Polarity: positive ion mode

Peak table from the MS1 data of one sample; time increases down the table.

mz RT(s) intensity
112.116 1048 6.6e0
562.549 1048 4.5e1
690.695 1048 3.7e1
512.520 1048 2.8e1
623.629 1049 3.8e1
510.512 1049 3.7e1
663.658 1049 3.3e1
641.557 1049 2.6e1
521.490 1049 2.2e1
724.663 1049 1.7e1
650.658 1049 4.8e1
702.697 1049 3.8e1
574.542 1049 3.8e1
575.535 1049 3.0e1
696.655 1049 2.6e1
547.501 1049 2.6e1
756.682 1049 1.6e1
468.450 1049 1.5e1
406.340 1049 1.3e1
766.734 1049 1.2e1
605.594 1050 4.5e1
520.491 1050 2.4e1
538.539 1050 4.5e1
601.553 1050 3.1e1
700.676 1050 2.5e1
652.669 1051 4.8e1
637.662 1051 3.9e1
522.503 1051 3.6e1
599.535 1051 2.5e1
525.525 1051 1.9e1
511.501 1051 1.8e1
479.453 1051 1.1e1
534.504 1051 3.7e1
587.528 1051 2.7e1
718.742 1051 2.1e1
529.449 1051 1.2e1
579.566 1052 4.0e1
536.527 1052 3.7e1
549.524 1052 3.2e1
677.693 1052 3.1e1
532.482 1052 2.9e1
673.644 1052 2.7e1
339.348 1052 1.9e1
597.516 1052 1.7e1
229.154 1052 1.5e1
475.401 1052 1.4e1
666.675 1052 4.8e1
540.560 1052 4.6e1
273.176 1052 4.5e1
548.525 1052 4.1e1
498.529 1052 2.3e1
654.629 1053 3.3e1
672.638 1053 3.3e1
653.681 1053 2.7e1
537.531 1053 2.5e1
763.740 1053 1.2e1
539.555 1053 2.9e1
556.585 1053 2.4e1
710.673 1053 2.2e1
659.613 1053 2.1e1
173.078 1053 1.1e1
111.020 1053 7.1e0
182.197 1054 4.6e1
678.693 1054 4.4e1
522.517 1054 3.1e1
523.517 1054 2.3e1
671.609 1054 1.8e1
619.602 1054 4.0e1
645.604 1054 3.8e1
629.584 1054 3.1e1
186.151 1054 6.1e0
704.707 1055 3.1e1
561.507 1055 2.2e1
495.460 1055 1.5e1
727.660 1055 1.4e1
598.539 1055 1.4e1
170.101 1055 1.2e1
626.569 1055 2.1e1
128.149 1055 1.9e1
145.993 1056 3.0e1
531.427 1056 2.5e1
217.108 1056 2.2e1
641.568 1056 2.1e1
706.725 1056 3.6e1
520.494 1056 2.4e1
493.452 1056 1.3e1
582.586 1057 4.7e1
658.628 1057 3.8e1
609.623 1057 3.6e1
633.620 1057 3.5e1
413.276 1057 2.6e1
487.381 1057 2.5e1
584.520 1057 1.7e1
124.096 1057 1.5e1
909.821 1057 1.3e1
532.393 1057 8.1e0
105.962 1057 4.1e1
704.690 1057 4.0e1
663.671 1057 3.0e1
547.510 1057 2.2e1
